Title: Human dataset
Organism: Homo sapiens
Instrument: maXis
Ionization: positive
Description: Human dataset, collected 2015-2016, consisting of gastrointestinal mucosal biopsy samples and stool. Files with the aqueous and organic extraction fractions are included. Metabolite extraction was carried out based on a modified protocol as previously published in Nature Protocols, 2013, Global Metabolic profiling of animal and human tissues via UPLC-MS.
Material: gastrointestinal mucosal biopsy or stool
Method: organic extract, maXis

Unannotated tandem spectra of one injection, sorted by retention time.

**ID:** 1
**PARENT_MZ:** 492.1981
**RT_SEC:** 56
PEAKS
mz:190.0546 int:1000
mz:172.0434 int:585
mz:285.1278 int:552
mz:303.1386 int:515
mz:208.0651 int:476
mz:283.1312 int:441
mz:302.0508 int:422
mz:284.0422 int:361
mz:397.1270 int:337
mz:379.1138 int:332
mz:265.1238 int:249
mz:301.1427 int:230
mz:266.0314 int:175
mz:265.9863 int:138
mz:152.0381 int:128
mz:170.0490 int:121
mz:173.0465 int:108
mz:304.1388 int:95
END

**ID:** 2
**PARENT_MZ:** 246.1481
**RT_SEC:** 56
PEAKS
mz:151.0746 int:1000
mz:136.0734 int:862
mz:170.0482 int:631
mz:152.0372 int:563
mz:188.0590 int:561
mz:142.0695 int:363
mz:133.0643 int:338
mz:160.0807 int:289
mz:206.0684 int:269
mz:114.0914 int:172
mz:199.1127 int:127
mz:152.0742 int:105
mz:96.0812 int:57
mz:160.0490 int:47
mz:189.0606 int:47
mz:153.0380 int:44
mz:101.9631 int:42
mz:150.0232 int:42
END

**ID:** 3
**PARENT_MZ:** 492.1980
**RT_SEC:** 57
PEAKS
mz:190.0544 int:1000
mz:303.1378 int:917
mz:172.0445 int:911
mz:285.1288 int:733
mz:283.1316 int:684
mz:284.0409 int:604
mz:379.1141 int:566
mz:208.0658 int:517
mz:302.0516 int:442
mz:397.1264 int:423
mz:265.1205 int:310
mz:266.0297 int:271
mz:301.1442 int:258
mz:284.1329 int:214
mz:170.0488 int:173
mz:265.9859 int:142
mz:380.1147 int:135
mz:283.9961 int:132
END

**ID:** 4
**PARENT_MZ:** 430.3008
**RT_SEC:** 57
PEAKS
mz:221.9975 int:1000
mz:317.0698 int:880
mz:204.1342 int:498
mz:203.9868 int:488
mz:129.1022 int:334
mz:199.1794 int:332
mz:317.2151 int:271
mz:223.9950 int:258
mz:220.0464 int:228
mz:430.2997 int:219
mz:319.0687 int:211
mz:205.9840 int:187
mz:186.1259 int:187
mz:147.1136 int:176
mz:110.0718 int:174
mz:202.0377 int:173
mz:318.0720 int:168
mz:130.0874 int:150
END

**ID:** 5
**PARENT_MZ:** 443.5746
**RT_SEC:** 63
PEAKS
mz:300.1078 int:1000
mz:299.1059 int:792
mz:283.0958 int:591
mz:232.0275 int:443
mz:301.1052 int:430
mz:281.0929 int:344
mz:170.0255 int:343
mz:214.0157 int:330
mz:282.0974 int:303
mz:188.0346 int:273
mz:233.0350 int:218
mz:285.0878 int:218
mz:189.0389 int:213
mz:336.0222 int:192
mz:215.0228 int:190
mz:200.0571 int:179
mz:303.1028 int:166
mz:136.0628 int:143
END

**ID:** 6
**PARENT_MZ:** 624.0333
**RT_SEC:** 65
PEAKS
mz:622.0286 int:1000
mz:540.0055 int:130
mz:477.9871 int:56
mz:558.0156 int:49
mz:393.9691 int:38
mz:475.9902 int:35
mz:455.9851 int:28
mz:624.0314 int:28
mz:413.9753 int:24
mz:331.9533 int:22
mz:541.0070 int:21
mz:415.9712 int:17
mz:457.9812 int:17
mz:289.9434 int:13
mz:351.9580 int:12
END

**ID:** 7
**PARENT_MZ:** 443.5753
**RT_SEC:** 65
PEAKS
mz:300.1076 int:1000
mz:301.1064 int:677
mz:214.0166 int:668
mz:299.1049 int:659
mz:170.0248 int:442
mz:281.0936 int:439
mz:283.0956 int:422
mz:282.0956 int:343
mz:233.0299 int:305
mz:232.0256 int:292
mz:215.0175 int:259
mz:303.1034 int:257
mz:328.1005 int:253
mz:189.0377 int:232
mz:285.0901 int:218
mz:188.0340 int:188
mz:171.0308 int:184
mz:114.0915 int:177
END

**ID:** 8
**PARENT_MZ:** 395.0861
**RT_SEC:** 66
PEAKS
mz:299.1028 int:1000
mz:206.0269 int:511
mz:188.0160 int:473
mz:136.0736 int:304
mz:149.0258 int:284
mz:114.0911 int:230
mz:316.1121 int:218
mz:312.1703 int:208
mz:169.0177 int:206
mz:190.0552 int:197
mz:281.0749 int:187
mz:204.0338 int:182
mz:285.1217 int:175
mz:206.0668 int:173
mz:301.1071 int:173
mz:186.0204 int:167
mz:170.0507 int:166
mz:284.1268 int:166
END

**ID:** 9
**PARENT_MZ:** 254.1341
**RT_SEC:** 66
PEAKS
mz:186.0207 int:1000
mz:170.0264 int:801
mz:159.0613 int:508
mz:203.0460 int:440
mz:114.0920 int:390
mz:204.0322 int:376
mz:188.0357 int:372
mz:168.0100 int:305
mz:150.0564 int:288
mz:198.0950 int:187
mz:185.0340 int:174
mz:196.0171 int:173
mz:96.0822 int:166
mz:187.0230 int:127
mz:205.0291 int:115
mz:141.0509 int:84
mz:189.0403 int:79
mz:199.9994 int:74
END

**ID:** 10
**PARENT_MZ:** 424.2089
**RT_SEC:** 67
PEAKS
mz:216.0544 int:1000
mz:198.0434 int:946
mz:234.0649 int:339
mz:311.1270 int:286
mz:199.0464 int:115
mz:217.0559 int:109
mz:329.1383 int:107
mz:188.0605 int:55
mz:170.0496 int:50
mz:152.0376 int:48
mz:312.1286 int:47
mz:235.0661 int:44
mz:218.0524 int:33
mz:200.0465 int:25
mz:206.0674 int:18
mz:283.1321 int:18
mz:309.1103 int:16
mz:313.1346 int:15
END

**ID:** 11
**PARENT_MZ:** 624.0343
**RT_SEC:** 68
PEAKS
mz:622.0286 int:1000
mz:540.0049 int:126
mz:477.9878 int:56
mz:558.0148 int:40
mz:475.9917 int:36
mz:455.9865 int:33
mz:393.9688 int:33
mz:624.0305 int:25
mz:415.9715 int:25
mz:413.9761 int:24
mz:541.0063 int:19
mz:331.9529 int:17
mz:289.9427 int:15
mz:351.9580 int:11
mz:329.9568 int:10
END

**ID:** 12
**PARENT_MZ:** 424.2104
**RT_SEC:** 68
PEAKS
mz:216.0542 int:1000
mz:198.0436 int:875
mz:234.0641 int:285
mz:311.1274 int:219
mz:199.0465 int:92
mz:188.0591 int:69
mz:217.0575 int:62
mz:329.1381 int:55
mz:170.0488 int:50
mz:235.0676 int:49
mz:152.0398 int:36
mz:312.1281 int:26
mz:218.0571 int:21
mz:206.0684 int:21
mz:265.1193 int:19
mz:283.1335 int:17
mz:301.1417 int:16
mz:309.1058 int:14
END

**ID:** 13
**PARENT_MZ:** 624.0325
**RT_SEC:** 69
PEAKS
mz:622.0289 int:1000
mz:540.0057 int:130
mz:477.9868 int:68
mz:558.0172 int:44
mz:455.9855 int:36
mz:475.9899 int:36
mz:393.9700 int:32
mz:624.0337 int:28
mz:413.9752 int:21
mz:541.0104 int:18
mz:331.9538 int:18
mz:415.9722 int:15
mz:353.9539 int:12
mz:351.9584 int:12
mz:289.9421 int:11
END

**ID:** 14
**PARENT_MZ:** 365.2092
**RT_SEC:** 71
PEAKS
mz:299.1048 int:1000
mz:114.0914 int:699
mz:198.0927 int:592
mz:281.0978 int:521
mz:147.1113 int:518
mz:151.0752 int:469
mz:159.1098 int:440
mz:262.1392 int:398
mz:250.1663 int:350
mz:301.1037 int:301
mz:249.1518 int:272
mz:300.1162 int:262
mz:185.1620 int:259
mz:186.0200 int:252
mz:185.0925 int:249
mz:176.1070 int:246
mz:123.0447 int:236
mz:130.0859 int:233
END

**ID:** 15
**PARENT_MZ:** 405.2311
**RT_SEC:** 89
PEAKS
mz:173.1275 int:1000
mz:201.1228 int:231
mz:159.0911 int:159
mz:215.1320 int:134
mz:174.1324 int:123
mz:127.0857 int:120
mz:173.0896 int:115
mz:205.1203 int:115
mz:129.1025 int:95
mz:170.1153 int:95
mz:245.0894 int:94
mz:120.0814 int:92
mz:268.1015 int:79
mz:186.0890 int:76
mz:144.0941 int:75
mz:104.0530 int:74
mz:239.1172 int:71
mz:197.1269 int:67
END

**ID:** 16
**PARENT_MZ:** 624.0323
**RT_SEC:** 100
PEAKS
mz:622.0283 int:1000
mz:540.0044 int:114
mz:477.9878 int:50
mz:558.0146 int:38
mz:393.9688 int:33
mz:475.9914 int:30
mz:455.9857 int:24
mz:624.0323 int:24
mz:415.9705 int:23
mz:413.9743 int:20
mz:541.0058 int:19
mz:331.9521 int:18
mz:289.9416 int:14
mz:351.9585 int:12
mz:457.9808 int:12
END

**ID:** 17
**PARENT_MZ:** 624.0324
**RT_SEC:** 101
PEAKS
mz:622.0292 int:1000
mz:540.0049 int:122
mz:477.9875 int:48
mz:558.0145 int:40
mz:475.9913 int:34
mz:393.9698 int:30
mz:455.9855 int:27
mz:413.9755 int:24
mz:624.0317 int:21
mz:415.9709 int:20
mz:331.9533 int:17
mz:541.0068 int:15
mz:289.9428 int:13
mz:351.9602 int:12
END

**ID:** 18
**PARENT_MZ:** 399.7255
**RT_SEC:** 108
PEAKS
mz:115.9592 int:1000
mz:373.9596 int:370
mz:375.9560 int:253
mz:197.0264 int:246
mz:393.9781 int:244
mz:208.1441 int:239
mz:331.9487 int:237
mz:351.9642 int:226
mz:295.1642 int:203
mz:122.9961 int:199
mz:259.7703 int:185
mz:319.2053 int:172
mz:136.0704 int:169
mz:159.0070 int:169
mz:362.1163 int:167
mz:258.1549 int:162
mz:353.9920 int:160
mz:298.9533 int:158
END

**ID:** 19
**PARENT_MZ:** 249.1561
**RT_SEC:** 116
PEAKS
mz:136.0731 int:1000
mz:115.9581 int:125
mz:179.1482 int:115
mz:175.9328 int:113
mz:112.9060 int:111
mz:154.0888 int:110
mz:139.9889 int:108
mz:219.1519 int:106
mz:122.0214 int:104
mz:170.0584 int:103
mz:222.1726 int:103
mz:139.0076 int:101
mz:156.0705 int:98
mz:163.0072 int:98
mz:143.1225 int:96
mz:183.9152 int:96
mz:154.9476 int:94
mz:171.1176 int:92
END

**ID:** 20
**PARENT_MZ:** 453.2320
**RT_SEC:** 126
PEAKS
mz:187.1438 int:1000
mz:136.0745 int:969
mz:152.0584 int:177
mz:239.1017 int:177
mz:188.1470 int:168
mz:143.1174 int:164
mz:137.0797 int:153
mz:240.1759 int:150
mz:249.1561 int:141
mz:150.0604 int:131
mz:171.1228 int:122
mz:235.0938 int:122
mz:252.1319 int:121
mz:211.1085 int:119
mz:284.9241 int:119
mz:223.0831 int:116
mz:129.0654 int:107
mz:127.0906 int:106
END

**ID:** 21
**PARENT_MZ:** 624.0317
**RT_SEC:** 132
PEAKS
mz:622.0284 int:1000
mz:540.0046 int:115
mz:477.9878 int:49
mz:558.0149 int:47
mz:393.9697 int:31
mz:475.9916 int:31
mz:455.9858 int:25
mz:331.9525 int:23
mz:624.0314 int:21
mz:413.9749 int:20
mz:415.9692 int:20
mz:541.0054 int:13
mz:351.9585 int:12
mz:289.9415 int:10
END

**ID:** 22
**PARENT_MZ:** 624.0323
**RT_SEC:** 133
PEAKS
mz:622.0288 int:1000
mz:540.0045 int:131
mz:477.9879 int:47
mz:558.0142 int:41
mz:455.9851 int:28
mz:393.9692 int:28
mz:475.9927 int:25
mz:624.0309 int:21
mz:415.9721 int:21
mz:413.9748 int:20
mz:331.9529 int:18
mz:541.0059 int:17
mz:351.9588 int:14
mz:290.9276 int:11
mz:289.9418 int:10
END

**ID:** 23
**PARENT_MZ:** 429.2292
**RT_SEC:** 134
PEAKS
mz:110.0711 int:1000
mz:279.1336 int:461
mz:129.1022 int:363
mz:175.1187 int:265
mz:395.2008 int:261
mz:266.1569 int:230
mz:276.1627 int:220
mz:169.0966 int:201
mz:136.0713 int:184
mz:280.1355 int:181
mz:377.1948 int:176
mz:158.0941 int:172
mz:240.1287 int:171
mz:258.1398 int:168
mz:199.1083 int:153
mz:197.1240 int:149
mz:144.1039 int:145
mz:213.1270 int:144
END

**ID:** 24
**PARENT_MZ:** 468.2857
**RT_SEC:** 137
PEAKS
mz:199.1065 int:1000
mz:227.1012 int:838
mz:169.1337 int:796
mz:286.1762 int:603
mz:255.1438 int:602
mz:129.1026 int:535
mz:414.2068 int:488
mz:197.1265 int:450
mz:226.1549 int:408
mz:326.1677 int:397
mz:110.0723 int:306
mz:272.1710 int:291
mz:175.1189 int:287
mz:228.1070 int:282
mz:136.0742 int:252
mz:189.1212 int:245
mz:201.1252 int:233
mz:229.1153 int:233
END

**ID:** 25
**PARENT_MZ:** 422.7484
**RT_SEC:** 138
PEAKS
mz:244.1609 int:1000
mz:357.2162 int:909
mz:211.1514 int:895
mz:147.1091 int:816
mz:129.1008 int:717
mz:239.1476 int:519
mz:112.0856 int:485
mz:130.0852 int:480
mz:157.1037 int:436
mz:197.1237 int:436
mz:329.2207 int:406
mz:313.1908 int:390
mz:175.1181 int:363
mz:228.1809 int:356
mz:169.1296 int:332
mz:226.1529 int:327
mz:340.1941 int:327
mz:120.0777 int:320
END

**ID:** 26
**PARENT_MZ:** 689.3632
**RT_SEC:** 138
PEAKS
mz:271.1339 int:1000
mz:200.0985 int:652
mz:611.3368 int:563
mz:342.1691 int:542
mz:169.0917 int:433
mz:297.1503 int:433
mz:368.1876 int:300
mz:413.2036 int:280
mz:214.1125 int:277
mz:244.1583 int:246
mz:325.1427 int:240
mz:143.0792 int:212
mz:299.1302 int:211
mz:385.2144 int:208
mz:285.1505 int:203
mz:141.0998 int:201
mz:355.1917 int:186
mz:536.2756 int:185
END

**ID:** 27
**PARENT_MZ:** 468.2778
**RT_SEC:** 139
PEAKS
mz:169.1296 int:1000
mz:286.1701 int:863
mz:197.1232 int:636
mz:227.0995 int:280
mz:185.1259 int:279
mz:386.2019 int:235
mz:255.1395 int:234
mz:129.1001 int:213
mz:136.0730 int:207
mz:147.1091 int:207
mz:102.0521 int:174
mz:189.1184 int:174
mz:110.0699 int:161
mz:169.0915 int:151
mz:287.1719 int:149
mz:143.1160 int:147
mz:120.0799 int:146
mz:199.1040 int:146
END

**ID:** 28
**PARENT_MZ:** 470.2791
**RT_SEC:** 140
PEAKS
mz:169.1270 int:1000
mz:286.1647 int:959
mz:197.1208 int:554
mz:287.1691 int:131
mz:157.1263 int:130
mz:129.0974 int:125
mz:136.0712 int:121
mz:189.1154 int:112
mz:169.0911 int:112
mz:110.0663 int:107
mz:185.1218 int:92
mz:170.1306 int:77
mz:357.1964 int:75
mz:198.1235 int:75
mz:231.0540 int:72
mz:147.1076 int:68
mz:155.0769 int:65
mz:175.1135 int:65
END

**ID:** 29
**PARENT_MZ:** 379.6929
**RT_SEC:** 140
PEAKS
mz:136.0704 int:1000
mz:159.1064 int:456
mz:110.0668 int:227
mz:235.1341 int:227
mz:147.1074 int:203
mz:130.0810 int:199
mz:310.1638 int:167
mz:231.1149 int:153
mz:129.0973 int:137
mz:187.0990 int:107
mz:263.1282 int:106
mz:114.0853 int:101
mz:193.0998 int:88
mz:227.0909 int:83
mz:176.1140 int:78
mz:119.0451 int:77
mz:236.1355 int:75
mz:160.1095 int:69
END

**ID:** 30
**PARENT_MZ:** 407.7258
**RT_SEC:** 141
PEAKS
mz:120.0756 int:1000
mz:110.0683 int:772
mz:175.1112 int:683
mz:136.0717 int:571
mz:129.0979 int:474
mz:130.0450 int:416
mz:155.0733 int:344
mz:226.1096 int:319
mz:249.0938 int:311
mz:155.1166 int:307
mz:157.0909 int:304
mz:158.0874 int:296
mz:157.0547 int:260
mz:183.1053 int:256
mz:183.1496 int:249
mz:223.1473 int:249
mz:260.1854 int:245
mz:141.0990 int:231
END

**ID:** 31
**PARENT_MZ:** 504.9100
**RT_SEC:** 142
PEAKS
mz:147.1048 int:1000
mz:129.0963 int:872
mz:169.0891 int:756
mz:183.1389 int:730
mz:221.1192 int:572
mz:110.0661 int:540
mz:195.0659 int:499
mz:199.1009 int:434
mz:291.1207 int:431
mz:141.0956 int:423
mz:102.0495 int:397
mz:215.1260 int:386
mz:130.0801 int:364
mz:240.1232 int:348
mz:266.1351 int:338
mz:244.0809 int:337
mz:187.1344 int:326
mz:193.1243 int:322
END

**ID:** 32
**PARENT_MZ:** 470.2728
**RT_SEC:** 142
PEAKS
mz:169.1255 int:1000
mz:197.1184 int:662
mz:286.1590 int:553
mz:110.0675 int:529
mz:129.0967 int:359
mz:155.0701 int:359
mz:130.0791 int:319
mz:102.0503 int:300
mz:136.0700 int:271
mz:203.0517 int:270
mz:189.1122 int:266
mz:170.1272 int:239
mz:143.1122 int:234
mz:287.1662 int:226
mz:120.0754 int:208
mz:201.1161 int:207
mz:217.0725 int:206
mz:141.0936 int:196
END

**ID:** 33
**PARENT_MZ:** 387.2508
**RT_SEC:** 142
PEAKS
mz:147.1051 int:1000
mz:175.1124 int:953
mz:173.1190 int:731
mz:136.0681 int:715
mz:185.1184 int:505
mz:171.1052 int:458
mz:120.0732 int:443
mz:129.0961 int:426
mz:130.0814 int:396
mz:126.0836 int:388
mz:102.0494 int:379
mz:260.1834 int:342
mz:129.0587 int:325
mz:110.0656 int:315
mz:310.1632 int:275
mz:157.1268 int:265
mz:200.1245 int:265
mz:272.1204 int:265
END

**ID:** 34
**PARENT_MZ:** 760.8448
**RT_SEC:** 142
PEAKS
mz:342.1122 int:1000
mz:413.1454 int:551
mz:240.1221 int:453
mz:169.0889 int:325
mz:213.0760 int:313
mz:444.2222 int:298
mz:612.3033 int:250
mz:360.1215 int:247
mz:259.0787 int:215
mz:431.1553 int:195
mz:241.0704 int:190
mz:343.1154 int:182
mz:408.2038 int:163
mz:541.2690 int:141
mz:545.7705 int:126
mz:414.1462 int:120
mz:141.0958 int:115
mz:311.1559 int:100
END

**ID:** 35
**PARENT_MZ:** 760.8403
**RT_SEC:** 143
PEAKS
mz:342.1096 int:1000
mz:240.1206 int:444
mz:413.1428 int:420
mz:169.0872 int:408
mz:444.2200 int:314
mz:612.2981 int:250
mz:241.0673 int:233
mz:360.1191 int:216
mz:213.0746 int:204
mz:141.0948 int:171
mz:259.0774 int:166
mz:343.1124 int:161
mz:431.1519 int:147
mz:545.7673 int:139
mz:408.2005 int:123
mz:414.1443 int:121
mz:541.2640 int:111
mz:102.0497 int:110
END

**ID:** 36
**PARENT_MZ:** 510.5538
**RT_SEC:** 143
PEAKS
mz:136.0684 int:1000
mz:488.2537 int:562
mz:110.0656 int:512
mz:175.1090 int:497
mz:417.2215 int:328
mz:337.1776 int:279
mz:304.1438 int:265
mz:266.1095 int:262
mz:365.1715 int:240
mz:201.0752 int:234
mz:209.0914 int:231
mz:173.0823 int:211
mz:269.1086 int:195
mz:287.1184 int:187
mz:248.0990 int:176
mz:489.2566 int:170
mz:102.0489 int:168
mz:181.0970 int:159
END

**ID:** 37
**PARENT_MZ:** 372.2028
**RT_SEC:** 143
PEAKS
mz:175.1078 int:1000
mz:129.0956 int:664
mz:215.1242 int:281
mz:244.0787 int:244
mz:156.1038 int:237
mz:186.1125 int:236
mz:271.1607 int:228
mz:110.0646 int:223
mz:141.0939 int:215
mz:169.0862 int:211
mz:272.1223 int:208
mz:102.0489 int:197
mz:226.0684 int:197
mz:147.1048 int:191
mz:120.0741 int:188
mz:143.1106 int:188
mz:166.0482 int:183
mz:130.0798 int:175
END

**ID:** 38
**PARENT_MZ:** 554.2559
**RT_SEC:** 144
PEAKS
mz:157.1249 int:1000
mz:185.1185 int:723
mz:136.0682 int:451
mz:256.1501 int:272
mz:129.0949 int:235
mz:336.0986 int:218
mz:407.1327 int:205
mz:279.0798 int:183
mz:199.0952 int:182
mz:143.0741 int:176
mz:187.0973 int:173
mz:276.1382 int:173
mz:318.1472 int:164
mz:258.1300 int:158
mz:171.1022 int:139
mz:147.1047 int:133
mz:221.0801 int:123
mz:207.1001 int:121
END

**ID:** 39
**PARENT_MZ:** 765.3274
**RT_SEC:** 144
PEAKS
mz:765.3276 int:1000
mz:110.0653 int:659
mz:337.1781 int:532
mz:365.1724 int:411
mz:436.2047 int:372
mz:209.0921 int:324
mz:175.1088 int:289
mz:181.0980 int:203
mz:266.1097 int:201
mz:408.2110 int:200
mz:651.7690 int:194
mz:488.2529 int:161
mz:652.2716 int:159
mz:338.1790 int:122
mz:366.1743 int:106
mz:437.2084 int:103
mz:337.1409 int:103
mz:622.2549 int:102
END

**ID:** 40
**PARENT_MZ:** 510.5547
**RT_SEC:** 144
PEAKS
mz:136.0682 int:1000
mz:110.0655 int:646
mz:175.1093 int:441
mz:488.2534 int:402
mz:209.0910 int:229
mz:337.1779 int:229
mz:266.1092 int:226
mz:304.1443 int:203
mz:201.0756 int:200
mz:181.0970 int:185
mz:417.2197 int:185
mz:173.0818 int:183
mz:248.0996 int:179
mz:365.1709 int:171
mz:269.1082 int:148
mz:102.0495 int:137
mz:287.1179 int:135
mz:436.2033 int:108
END

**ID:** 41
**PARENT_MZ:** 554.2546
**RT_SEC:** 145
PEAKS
mz:157.1247 int:1000
mz:185.1179 int:661
mz:256.1499 int:334
mz:336.0988 int:286
mz:136.0684 int:212
mz:143.0730 int:184
mz:407.1318 int:172
mz:258.1300 int:142
mz:276.1395 int:138
mz:279.0812 int:134
mz:193.0860 int:112
mz:129.0952 int:109
mz:221.0796 int:107
mz:147.1040 int:101
mz:490.2194 int:99
mz:158.1280 int:96
mz:187.0972 int:90
mz:214.1065 int:87
END

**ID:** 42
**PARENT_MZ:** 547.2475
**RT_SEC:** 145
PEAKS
mz:157.1250 int:1000
mz:185.1170 int:745
mz:136.0679 int:513
mz:155.0735 int:494
mz:110.0652 int:443
mz:173.0806 int:360
mz:129.0949 int:296
mz:187.0956 int:262
mz:120.0753 int:241
mz:200.0878 int:239
mz:329.1393 int:238
mz:231.0487 int:230
mz:197.1170 int:225
mz:472.2365 int:220
mz:256.1534 int:214
mz:251.0896 int:201
mz:201.1124 int:197
mz:185.0474 int:195
END

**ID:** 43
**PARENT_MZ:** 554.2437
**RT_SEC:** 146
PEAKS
mz:157.1214 int:1000
mz:185.1138 int:844
mz:136.0650 int:321
mz:336.0910 int:318
mz:256.1450 int:282
mz:143.0704 int:254
mz:258.1232 int:214
mz:407.1234 int:175
mz:193.0814 int:172
mz:279.0752 int:170
mz:276.1329 int:147
mz:147.1009 int:134
mz:221.0735 int:126
mz:129.0924 int:117
mz:187.0924 int:113
mz:375.1932 int:101
mz:186.1159 int:99
mz:214.1006 int:99
END

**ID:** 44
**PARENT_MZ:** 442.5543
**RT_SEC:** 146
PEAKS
mz:129.0923 int:1000
mz:175.1051 int:722
mz:185.0409 int:715
mz:169.0839 int:647
mz:230.0585 int:432
mz:143.1064 int:387
mz:141.0915 int:382
mz:298.1154 int:347
mz:158.0798 int:344
mz:271.1541 int:312
mz:143.0339 int:307
mz:439.2302 int:305
mz:195.0242 int:300
mz:202.0661 int:265
mz:359.2099 int:265
mz:230.1314 int:256
mz:168.0632 int:250
mz:280.1059 int:250
END

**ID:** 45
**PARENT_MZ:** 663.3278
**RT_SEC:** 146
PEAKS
mz:230.0590 int:1000
mz:456.2557 int:304
mz:663.3274 int:300
mz:175.1054 int:166
mz:202.0664 int:162
mz:343.1325 int:147
mz:185.0408 int:128
mz:129.0918 int:128
mz:439.2304 int:105
mz:231.0612 int:92
mz:298.1156 int:89
mz:213.0332 int:88
mz:230.1311 int:86
mz:584.3408 int:85
mz:169.0841 int:83
mz:212.0493 int:80
mz:457.2575 int:78
mz:483.7540 int:68
END

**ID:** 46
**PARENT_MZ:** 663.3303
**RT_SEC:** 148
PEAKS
mz:230.0593 int:1000
mz:129.0930 int:369
mz:120.0719 int:348
mz:663.3312 int:293
mz:202.0677 int:232
mz:175.1046 int:231
mz:456.2605 int:219
mz:343.1375 int:206
mz:375.1759 int:197
mz:249.1038 int:173
mz:213.0341 int:163
mz:169.0847 int:162
mz:185.0419 int:160
mz:298.1162 int:150
mz:230.1331 int:145
mz:212.0492 int:130
mz:270.1618 int:128
mz:244.1125 int:104
END

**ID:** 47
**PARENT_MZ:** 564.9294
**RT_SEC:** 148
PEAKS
mz:110.0638 int:1000
mz:223.1384 int:730
mz:251.1306 int:547
mz:129.0926 int:500
mz:178.1199 int:280
mz:361.1701 int:246
mz:226.1013 int:227
mz:242.1316 int:191
mz:261.1356 int:155
mz:147.1018 int:146
mz:244.1091 int:133
mz:224.1388 int:124
mz:102.0476 int:113
mz:157.1220 int:110
mz:209.0768 int:106
mz:130.0767 int:103
mz:138.0554 int:94
mz:206.1119 int:92
END

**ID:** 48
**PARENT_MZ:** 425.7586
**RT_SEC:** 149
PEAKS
mz:110.0699 int:1000
mz:223.1505 int:469
mz:178.1299 int:331
mz:251.1454 int:289
mz:242.1449 int:271
mz:361.1904 int:212
mz:175.1155 int:184
mz:157.1308 int:144
mz:214.1500 int:121
mz:197.1247 int:117
mz:129.0999 int:113
mz:185.1244 int:90
mz:111.0724 int:87
mz:271.1710 int:82
mz:131.1158 int:78
mz:313.1812 int:78
mz:225.1178 int:76
mz:136.0737 int:73
END

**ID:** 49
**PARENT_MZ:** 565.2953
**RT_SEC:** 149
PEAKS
mz:110.0693 int:1000
mz:223.1509 int:905
mz:251.1451 int:542
mz:129.1000 int:479
mz:226.1138 int:300
mz:147.1100 int:269
mz:178.1304 int:243
mz:242.1453 int:204
mz:261.1498 int:184
mz:361.1923 int:180
mz:244.1243 int:147
mz:209.0880 int:143
mz:102.0521 int:122
mz:130.0838 int:118
mz:171.1089 int:108
mz:279.1285 int:107
mz:362.1883 int:105
mz:224.1524 int:101
END

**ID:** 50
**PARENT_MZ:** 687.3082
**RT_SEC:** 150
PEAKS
mz:244.1606 int:1000
mz:200.1344 int:837
mz:501.2661 int:830
mz:228.1309 int:814
mz:685.4426 int:769
mz:147.1091 int:716
mz:148.0573 int:663
mz:261.1396 int:649
mz:327.1964 int:610
mz:249.1183 int:602
mz:328.1776 int:563
mz:136.0734 int:560
mz:110.0704 int:554
mz:120.0778 int:544
mz:460.1401 int:505
mz:365.1809 int:490
mz:157.1308 int:470
mz:277.1118 int:456
END

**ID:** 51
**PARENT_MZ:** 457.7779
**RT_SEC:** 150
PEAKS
mz:129.0996 int:1000
mz:140.0686 int:817
mz:120.0792 int:811
mz:136.0732 int:575
mz:147.1095 int:503
mz:130.0836 int:471
mz:260.1922 int:428
mz:143.1158 int:422
mz:201.1190 int:380
mz:175.1152 int:361
mz:212.0990 int:361
mz:157.0940 int:344
mz:171.1087 int:344
mz:173.1263 int:338
mz:155.0800 int:329
mz:213.0828 int:321
mz:416.2772 int:320
mz:183.1101 int:315
END

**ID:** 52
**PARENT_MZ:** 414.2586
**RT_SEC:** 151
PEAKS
mz:199.1831 int:1000
mz:175.1208 int:940
mz:173.1300 int:561
mz:158.0943 int:542
mz:185.0946 int:502
mz:271.1791 int:345
mz:209.0943 int:341
mz:157.1001 int:326
mz:167.0837 int:306
mz:375.2379 int:301
mz:215.1423 int:256
mz:181.0993 int:248
mz:110.0728 int:243
mz:201.1268 int:240
mz:129.1043 int:234
mz:199.1112 int:206
mz:185.1672 int:199
mz:147.1143 int:193
END

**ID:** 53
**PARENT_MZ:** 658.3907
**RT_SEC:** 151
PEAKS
mz:214.1211 int:1000
mz:185.1672 int:974
mz:435.2238 int:769
mz:101.0729 int:474
mz:605.3325 int:462
mz:242.1529 int:443
mz:213.1628 int:432
mz:341.2229 int:391
mz:378.2027 int:384
mz:129.1043 int:336
mz:543.3071 int:332
mz:283.1438 int:312
mz:534.2924 int:308
mz:234.1448 int:292
mz:291.1704 int:285
mz:186.1262 int:283
mz:371.2301 int:278
mz:200.1051 int:266
END

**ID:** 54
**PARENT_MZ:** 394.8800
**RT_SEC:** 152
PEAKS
mz:120.0834 int:1000
mz:201.1252 int:836
mz:166.0895 int:727
mz:110.0732 int:414
mz:147.1159 int:407
mz:231.1136 int:404
mz:277.1227 int:360
mz:136.0779 int:346
mz:102.0570 int:345
mz:130.0893 int:303
mz:248.1606 int:251
mz:175.1215 int:225
mz:129.1046 int:207
mz:234.1490 int:206
mz:143.1195 int:180
mz:209.1073 int:178
mz:121.0858 int:175
mz:169.1351 int:152
END

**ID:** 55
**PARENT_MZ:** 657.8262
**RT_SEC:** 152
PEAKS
mz:214.1146 int:1000
mz:212.0994 int:764
mz:645.3434 int:633
mz:186.1208 int:397
mz:325.1808 int:354
mz:169.0943 int:241
mz:197.0894 int:223
mz:348.1815 int:223
mz:646.3488 int:210
mz:245.0735 int:191
mz:280.1583 int:188
mz:175.1156 int:181
mz:379.2264 int:181
mz:129.1006 int:178
mz:344.1390 int:175
mz:268.1614 int:173
mz:184.1051 int:173
mz:185.0896 int:166
END

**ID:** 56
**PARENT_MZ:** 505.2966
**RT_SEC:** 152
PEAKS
mz:268.1612 int:1000
mz:198.0839 int:970
mz:155.0793 int:868
mz:129.0994 int:814
mz:339.1980 int:697
mz:171.0728 int:643
mz:365.2126 int:630
mz:436.2469 int:597
mz:188.1006 int:578
mz:147.1098 int:565
mz:216.0918 int:525
mz:130.0847 int:457
mz:126.0520 int:433
mz:337.2150 int:416
mz:120.0784 int:410
mz:311.1661 int:402
mz:246.1772 int:373
mz:317.2141 int:370
END

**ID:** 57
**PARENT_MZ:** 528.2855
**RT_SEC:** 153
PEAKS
mz:458.2619 int:1000
mz:244.0873 int:484
mz:175.1152 int:453
mz:110.0701 int:428
mz:226.0784 int:425
mz:355.1165 int:381
mz:197.1268 int:345
mz:169.1296 int:319
mz:136.0727 int:317
mz:302.1438 int:297
mz:129.1000 int:290
mz:354.1311 int:288
mz:199.0674 int:272
mz:215.1373 int:264
mz:459.2654 int:260
mz:227.0643 int:254
mz:181.0567 int:245
mz:245.1184 int:243
END

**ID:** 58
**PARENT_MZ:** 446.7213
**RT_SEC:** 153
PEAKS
mz:159.0884 int:1000
mz:120.0787 int:697
mz:259.1024 int:545
mz:175.1163 int:365
mz:110.0695 int:312
mz:217.0620 int:298
mz:129.1005 int:295
mz:144.0779 int:244
mz:136.0747 int:240
mz:147.1106 int:200
mz:130.0624 int:190
mz:132.0788 int:185
mz:170.0568 int:174
mz:201.1186 int:167
mz:303.1397 int:162
mz:172.0693 int:151
mz:158.0893 int:151
mz:115.0853 int:148
END

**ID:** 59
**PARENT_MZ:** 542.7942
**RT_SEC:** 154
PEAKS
mz:199.1701 int:1000
mz:169.0886 int:453
mz:227.1640 int:410
mz:268.1517 int:323
mz:141.0953 int:283
mz:490.2363 int:262
mz:175.1090 int:255
mz:379.1921 int:254
mz:199.0982 int:209
mz:171.1042 int:197
mz:270.1307 int:187
mz:200.1737 int:134
mz:379.6955 int:131
mz:391.1701 int:117
mz:120.0747 int:109
mz:374.1477 int:107
mz:158.0842 int:105
mz:328.2044 int:96
END

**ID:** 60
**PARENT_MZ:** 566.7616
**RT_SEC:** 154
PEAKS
mz:215.1275 int:1000
mz:129.0959 int:901
mz:187.1336 int:466
mz:147.1062 int:413
mz:201.0762 int:315
mz:213.0755 int:293
mz:197.1187 int:283
mz:130.0800 int:273
mz:262.1273 int:268
mz:226.1065 int:265
mz:173.0829 int:255
mz:240.1213 int:237
mz:102.0503 int:236
mz:243.1210 int:230
mz:260.1824 int:221
mz:244.1161 int:190
mz:185.0821 int:173
mz:120.0764 int:171
END
